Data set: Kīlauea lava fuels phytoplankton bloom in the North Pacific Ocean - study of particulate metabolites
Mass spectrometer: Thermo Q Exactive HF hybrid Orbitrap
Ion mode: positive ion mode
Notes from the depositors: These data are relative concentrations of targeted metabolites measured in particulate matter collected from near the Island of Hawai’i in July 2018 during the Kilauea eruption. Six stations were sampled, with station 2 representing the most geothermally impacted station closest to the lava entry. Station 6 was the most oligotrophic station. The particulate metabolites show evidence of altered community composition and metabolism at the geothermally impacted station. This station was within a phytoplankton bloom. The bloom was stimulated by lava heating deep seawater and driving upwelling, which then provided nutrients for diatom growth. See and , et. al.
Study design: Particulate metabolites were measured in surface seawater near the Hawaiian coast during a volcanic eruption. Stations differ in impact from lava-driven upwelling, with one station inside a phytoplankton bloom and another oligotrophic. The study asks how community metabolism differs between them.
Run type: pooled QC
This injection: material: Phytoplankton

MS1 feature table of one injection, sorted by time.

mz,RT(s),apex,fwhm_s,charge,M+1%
111.522,627,4.1e4,7,-,-
147.031,627,4.8e5,509,-,-
111.024,627,3.4e4,2,-,-
278.910,627,9.8e4,463,-,-
344.810,627,4.1e4,5,-,-
219.174,628,4.3e4,5,-,-
196.550,628,3.3e4,11,-,-
199.988,628,5.8e5,5,-,-
249.185,628,2.7e5,3,1,16
95.050,628,1.1e5,1,-,-
111.021,629,4.3e5,6,-,-
102.042,629,6.5e4,3,-,-
144.968,629,3.1e4,12,-,-
188.563,629,1.8e5,2,-,-
156.991,629,1.4e5,3,-,-
242.284,630,1.7e5,4,1,17
102.092,630,8.3e4,6,-,-
321.243,630,6.6e4,3,-,-
235.169,630,6.0e5,3,1,17
94.546,630,1.5e5,6,-,-
342.812,630,5.8e4,245,-,-
95.050,631,1.2e5,2,-,-
183.988,631,3.1e4,6,-,-
102.092,631,9.0e4,8,-,-
111.522,631,4.9e4,2,-,-
209.077,632,7.7e4,11,-,-
102.042,632,5.9e4,4,-,-
103.956,632,2.3e5,6,-,-
200.991,632,3.5e4,10,-,-
156.991,632,1.6e5,4,-,-
222.619,633,5.8e4,4,-,-
90.009,633,3.5e4,3,-,-
327.078,634,4.2e5,3,1,21
95.050,634,1.1e5,5,-,-
183.988,634,4.3e4,5,-,-
372.136,634,3.5e4,2,-,-
317.940,634,6.7e4,256,-,-
232.607,634,4.1e4,2,-,-
113.518,634,3.5e4,23,-,-
123.046,635,2.9e5,386,-,-
309.908,635,1.2e5,358,-,-
326.197,635,1.1e5,3,-,-
209.077,635,6.6e4,6,-,-
102.301,635,3.1e4,2,-,-
94.546,636,1.3e5,10,-,-
199.988,636,6.0e5,40,-,-
103.956,636,2.3e5,4,-,-
321.242,637,5.5e4,3,-,-
156.991,637,1.6e5,5,-,-
169.009,637,6.0e4,66,-,-
95.050,638,1.0e5,3,-,-
222.619,638,5.7e4,11,-,-
299.306,638,5.2e4,4,-,-
99.014,638,3.1e4,6,-,-
269.247,638,3.0e4,3,-,-
94.546,638,1.3e5,4,-,-
200.991,638,3.3e4,6,-,-
239.201,639,4.2e4,4,-,-
232.081,639,3.5e4,4,-,-
111.024,639,3.1e4,8,-,-
197.020,639,6.1e4,38,-,-
114.017,639,4.4e4,4,-,-
131.035,639,4.0e4,12,-,-
156.991,640,1.5e5,5,-,-
102.092,640,7.5e4,3,-,-
222.621,640,4.7e4,2,-,-
111.522,640,4.5e4,10,-,-
95.050,640,9.5e4,2,-,-
343.154,641,2.4e5,7,1,25
327.877,641,3.8e4,21,-,-
163.075,641,5.3e5,6,1,10
103.956,641,2.3e5,24,-,-
365.136,641,2.2e5,6,1,22
360.181,641,1.6e5,5,1,27
301.141,641,3.0e4,6,-,-
279.159,641,3.0e5,6,1,18
105.034,641,8.2e4,7,-,-
129.536,641,3.8e4,14,-,-
388.212,642,8.1e4,6,-,-
711.070,642,3.2e4,18,-,-
274.090,642,3.0e4,13,-,-
188.563,642,1.7e5,7,-,-
95.050,642,1.3e5,3,-,-
94.546,642,1.2e5,5,-,-
111.021,643,4.5e5,11,-,-
277.180,643,7.8e4,4,1,24
114.092,643,3.4e5,225,-,-
262.144,643,3.0e4,3,-,-
129.555,643,8.8e4,47,-,-
102.092,643,7.7e4,2,-,-
109.524,643,4.9e4,13,-,-
190.050,644,8.3e4,7,-,-
200.991,644,3.5e4,7,-,-
102.043,644,4.7e4,8,-,-
205.086,644,3.1e4,5,-,-
156.991,644,1.4e5,2,-,-
131.035,644,4.8e4,2,-,-
150.027,644,3.8e4,5,-,-
183.988,644,3.3e4,9,-,-
95.050,645,1.2e5,2,-,-
141.984,645,5.6e4,10,-,-
102.092,645,9.4e4,4,-,-
475.298,645,7.3e4,3,1,31
111.522,646,4.3e4,11,-,-
336.311,646,4.1e4,3,-,-
111.021,646,4.4e5,11,-,-
311.905,647,4.7e4,117,-,-
222.618,647,3.8e4,3,-,-
275.258,647,6.3e4,3,-,-
156.991,647,1.4e5,2,-,-
188.563,648,1.4e5,2,-,-
101.769,648,3.7e4,20,-,-
102.301,648,3.4e4,11,-,-
123.545,648,1.4e5,166,-,-
102.092,649,8.3e4,2,-,-
209.077,649,7.4e4,10,-,-
156.991,649,1.5e5,3,-,-
419.808,649,3.2e4,116,-,-
188.563,650,1.8e5,5,-,-
222.620,650,5.6e4,10,-,-
264.964,650,3.0e4,80,-,-
195.032,651,4.6e4,204,-,-
370.295,651,3.2e4,6,-,-
95.050,651,1.1e5,4,-,-
102.092,651,7.8e4,5,-,-
200.991,651,3.5e4,3,-,-
94.546,652,1.3e5,4,-,-
389.112,652,3.4e4,3,-,-
209.077,653,6.9e4,5,-,-
102.043,653,5.2e4,10,-,-
111.522,653,4.3e4,3,-,-
122.558,653,3.1e4,22,-,-
188.563,653,1.4e5,8,-,-
183.988,653,3.2e4,3,-,-
200.991,653,3.0e4,12,-,-
95.050,654,1.0e5,2,-,-
111.021,654,4.4e5,5,-,-
94.546,654,1.3e5,7,-,-
144.968,654,3.2e4,22,-,-
212.032,655,8.4e4,263,-,-
228.232,655,6.0e4,5,-,-
95.050,655,1.0e5,2,-,-
232.170,655,5.2e4,3,-,-
102.092,656,9.5e4,5,-,-
183.988,656,3.5e4,4,-,-
122.536,656,3.8e4,20,-,-
217.075,657,3.8e4,4,-,-
91.055,657,5.9e5,3,1,7
190.050,657,2.5e5,3,1,10
156.991,657,1.4e5,2,-,-
330.170,657,4.4e4,3,-,-
335.125,658,2.5e5,3,1,21
358.201,658,2.4e5,3,1,23
205.086,658,2.1e5,3,1,16
397.096,658,6.2e4,3,-,-
351.099,658,3.9e4,3,-,-
343.096,658,6.2e4,3,-,-
121.029,658,4.6e4,4,-,-
438.379,658,4.1e4,3,-,-
156.991,659,1.3e5,2,-,-
324.843,659,9.2e4,310,-,-
328.837,659,6.0e4,259,-,-
209.077,660,7.4e4,7,-,-
350.326,660,4.6e4,6,-,-
394.353,660,4.5e4,3,-,-
293.930,660,3.7e4,54,-,-
94.547,660,1.3e5,9,-,-
355.282,660,5.7e4,5,-,-
131.035,660,3.9e4,7,-,-
554.257,660,4.5e4,13,-,-
99.014,660,3.1e4,24,-,-
519.219,661,6.0e4,6,-,-
183.988,661,3.1e4,5,-,-
156.991,662,1.4e5,3,-,-
95.050,662,1.3e5,7,-,-
169.977,663,3.0e5,104,-,-
307.911,663,1.3e5,356,-,-
190.058,663,3.4e4,15,-,-
215.089,663,9.6e4,24,-,-
102.092,663,9.3e4,5,-,-
129.040,663,5.9e4,26,-,-
188.563,664,1.9e5,4,-,-
183.988,664,4.8e4,3,-,-
196.550,664,4.1e4,4,-,-
111.021,664,4.8e5,6,-,-
156.991,664,1.8e5,3,-,-
330.337,664,1.4e5,3,1,29
95.050,664,1.2e5,2,-,-
222.620,664,5.7e4,13,-,-
209.077,664,9.8e4,10,-,-
167.548,664,7.1e4,20,-,-
197.020,664,6.2e4,31,-,-
102.092,665,8.7e4,2,-,-
94.546,665,1.4e5,8,-,-
103.956,666,2.3e5,11,-,-
102.043,666,4.6e4,13,-,-
334.872,666,4.1e4,58,-,-
200.991,666,3.4e4,6,-,-
115.095,666,3.1e4,41,-,-
209.573,666,3.8e4,9,-,-
